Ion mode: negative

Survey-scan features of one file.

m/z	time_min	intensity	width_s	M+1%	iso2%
741.471	14.87	2.4e1	9	-	-
118.898	14.87	1.2e1	7	-	-
925.208	14.87	1.1e1	5	-	-
353.211	14.87	7.1e0	4	-	-
197.862	14.87	6.0e0	4	-	-
113.924	14.88	2.5e1	9	-	-
824.492	14.88	7.1e0	4	-	-
723.556	14.88	5.1e0	2	-	-
125.929	14.89	3.4e1	17	-	-
168.838	14.89	1.6e1	15	-	-
170.827	14.90	1.4e1	5	-	-
308.752	14.90	1.2e1	5	-	-
283.787	14.90	9.1e0	6	-	-
172.867	14.90	8.9e0	6	-	-
174.865	14.91	2.9e1	8	-	-
198.858	14.91	8.0e0	6	-	-
136.891	14.92	3.4e1	10	-	-
114.936	14.93	2.1e1	7	-	-
162.842	14.94	9.1e0	6	-	-
683.484	14.95	1.9e1	4	-	-
169.882	14.95	1.0e1	5	-	-
144.924	14.96	3.2e1	15	-	-
174.860	14.96	2.5e1	8	-	-
102.935	14.96	2.1e1	7	-	-
742.481	14.96	1.5e1	5	-	-
120.905	14.96	1.2e1	5	-	-
1004.398	14.96	5.2e0	4	-	-
216.849	14.97	1.9e1	4	-	-
326.186	14.97	1.4e1	8	-	-
486.273	14.97	9.1e0	5	-	-
276.788	14.97	8.1e0	7	-	-
283.782	14.98	8.1e0	4	-	-
741.458	14.98	2.5e1	4	-	-
176.858	14.98	1.6e1	5	-	-
113.926	14.99	2.1e1	2	-	-
201.855	14.99	1.5e1	4	-	-
189.852	14.99	1.5e1	3	-	-
135.897	14.99	1.5e1	9	-	-
339.194	14.99	7.3e0	4	-	-
707.469	15.00	1.8e1	6	-	-
308.746	15.00	1.5e1	5	-	-
168.838	15.01	1.6e1	15	-	-
407.256	15.01	8.1e0	5	-	-
125.872	15.01	5.6e0	6	-	-
272.794	15.02	1.3e1	6	-	-
145.921	15.03	1.2e1	6	-	-
274.793	15.04	1.5e1	5	-	-
109.940	15.05	7.2e0	5	-	-
293.178	15.07	3.5e1	15	-	-
210.823	15.08	1.5e1	7	-	-
817.464	15.09	1.5e1	4	-	-
102.933	15.09	1.9e1	6	-	-
708.464	15.09	1.4e1	4	-	-
195.805	15.10	8.0e0	3	-	-
274.791	15.12	2.2e1	5	-	-
421.231	15.12	1.8e1	8	-	-
214.863	15.13	1.2e1	3	-	-
101.931	15.14	3.3e1	15	-	-
485.274	15.15	3.5e1	4	-	-
713.176	15.15	2.6e1	14	-	-
172.867	15.15	1.5e1	5	-	-
170.835	15.16	1.3e1	6	-	-
218.821	15.16	1.1e1	8	-	-
174.863	15.17	2.9e1	14	-	-
118.925	15.17	2.7e1	4	-	-
683.469	15.17	1.9e1	5	-	-
306.755	15.17	1.4e1	5	-	-
214.857	15.17	1.2e1	5	-	-
272.791	15.18	2.3e1	5	-	-
137.006	15.19	8.1e0	4	-	-
443.292	15.20	6.6e0	4	-	-
705.444	15.21	1.8e1	6	-	-
167.869	15.21	9.6e0	5	-	-
729.515	15.21	6.1e0	4	-	-
201.850	15.22	1.6e1	4	-	-
479.335	15.22	9.1e0	5	-	-
492.114	15.22	9.1e0	4	-	-
311.174	15.22	6.1e0	4	-	-
113.927	15.23	3.2e1	11	-	-
118.928	15.23	2.7e1	4	-	-
234.816	15.23	2.0e1	3	-	-
172.863	15.23	1.3e1	4	-	-
326.191	15.23	1.2e1	7	-	-
145.922	15.25	1.2e1	4	-	-
101.934	15.26	3.0e1	10	-	-
714.168	15.26	1.4e1	6	-	-
312.746	15.26	1.2e1	7	-	-
718.464	15.26	7.1e0	5	-	-
135.891	15.26	1.3e1	3	-	-
112.988	15.27	3.0e1	3	-	-
707.475	15.27	2.1e1	3	-	-
102.935	15.27	1.7e1	9	-	-
926.236	15.27	1.4e1	6	-	-
169.873	15.28	1.3e1	3	-	-
109.935	15.28	9.1e0	4	-	-
421.224	15.29	2.0e1	3	-	-
278.782	15.29	1.1e1	5	-	-
201.855	15.30	2.2e1	5	-	-
102.939	15.31	1.9e1	6	-	-
310.745	15.31	1.4e1	5	-	-
190.852	15.32	1.1e1	5	-	-
241.802	15.32	1.1e1	5	-	-
421.232	15.33	1.7e1	3	-	-
326.192	15.33	7.1e0	5	-	-
485.275	15.34	3.2e1	8	-	-
709.478	15.34	1.7e1	7	-	-
174.864	15.35	2.9e1	5	-	-
272.789	15.35	1.8e1	5	-	-
210.819	15.35	1.4e1	6	-	-
102.952	15.35	6.6e0	6	-	-
457.312	15.36	3.2e1	5	46	-
710.501	15.36	9.6e0	3	-	-
293.176	15.37	3.4e1	9	-	-
705.447	15.37	2.5e1	7	-	-
210.824	15.38	2.3e1	2	-	-
299.774	15.38	1.7e1	4	-	-
705.433	15.38	1.4e1	4	-	-
550.627	15.38	6.1e0	4	-	-
136.894	15.40	3.3e1	5	-	-
197.859	15.40	1.5e1	4	-	-
123.902	15.40	1.4e1	3	-	-
145.926	15.40	1.0e1	4	-	-
134.862	15.41	8.0e0	5	-	-
326.186	15.42	1.6e1	4	-	-
135.896	15.42	1.6e1	11	-	-
141.926	15.42	1.2e1	4	-	-
146.926	15.42	8.8e0	7	-	-
190.858	15.43	1.2e1	5	-	-
705.422	15.44	1.5e1	4	-	-
183.854	15.44	1.3e1	7	-	-
486.291	15.44	1.0e1	5	-	-
297.788	15.44	1.0e1	4	-	-
184.861	15.46	2.5e1	17	-	-
479.351	15.46	1.1e1	5	-	-
714.175	15.47	2.2e1	3	-	-
201.856	15.48	2.8e1	9	-	-
926.250	15.48	2.0e1	5	-	-
374.714	15.48	1.8e1	7	-	-
265.142	15.48	1.0e1	5	-	-
272.787	15.48	2.4e1	8	-	-
283.790	15.48	1.1e1	5	-	-
210.829	15.49	1.6e1	3	-	-
308.752	15.50	2.3e1	4	-	-
234.814	15.50	1.9e1	4	-	-
102.934	15.51	1.9e1	8	-	-
392.690	15.51	1.2e1	3	-	-
289.773	15.51	5.1e0	6	-	-
683.492	15.52	2.2e1	4	-	-
457.319	15.52	1.5e1	5	-	-
137.899	15.53	6.1e0	5	-	-
376.708	15.53	1.5e1	5	-	-
465.324	15.53	1.3e1	4	-	-
187.842	15.53	6.1e0	4	-	-
174.862	15.55	3.2e1	7	-	-
708.466	15.56	1.3e1	4	-	-
393.693	15.56	7.1e0	4	-	-
476.183	15.57	7.6e0	4	-	-
120.905	15.57	6.1e0	7	-	-
132.928	15.58	6.8e0	4	-	-
531.115	15.59	1.3e1	4	-	-
123.898	15.59	8.1e0	5	-	-
114.932	15.59	3.6e1	7	-	-
627.445	15.59	2.3e1	9	57	-
385.717	15.59	8.1e0	4	-	-
174.866	15.60	2.7e1	6	-	-
407.265	15.60	1.0e1	5	-	-
400.695	15.60	7.1e0	3	-	-
208.825	15.61	2.3e1	4	-	-
388.716	15.61	8.1e0	6	-	-
189.853	15.64	1.5e1	3	-	-
1002.299	15.64	1.3e1	3	-	-
316.775	15.65	1.5e1	6	-	-
197.853	15.65	1.5e1	7	-	-
118.925	15.66	2.2e1	8	-	-
183.861	15.66	1.3e1	3	-	-
136.892	15.67	3.5e1	15	-	-
669.506	15.67	9.9e0	3	-	-
457.311	15.68	1.2e1	4	-	-
376.718	15.68	1.2e1	8	-	-
141.922	15.68	9.1e0	4	-	-
187.848	15.68	8.7e0	7	-	-
707.454	15.69	2.2e1	6	-	-
476.199	15.69	1.3e1	6	-	-
263.164	15.70	1.9e1	5	-	-
400.704	15.70	1.0e1	6	-	-
218.821	15.70	1.6e1	9	-	-
114.935	15.71	3.6e1	4	-	-
713.193	15.71	3.0e1	6	-	-
741.475	15.71	2.1e1	3	-	-
684.486	15.72	1.3e1	3	-	-
197.858	15.73	1.8e1	7	-	-
492.112	15.73	1.5e1	3	-	-
805.615	15.74	1.4e1	4	-	-
531.126	15.74	1.1e1	5	-	-
136.891	15.75	3.0e1	5	-	-
713.181	15.75	2.8e1	4	-	-
208.832	15.75	2.1e1	5	-	-
637.140	15.75	1.2e1	7	-	-
471.339	15.75	9.1e0	4	-	-
217.858	15.75	1.4e1	4	-	-
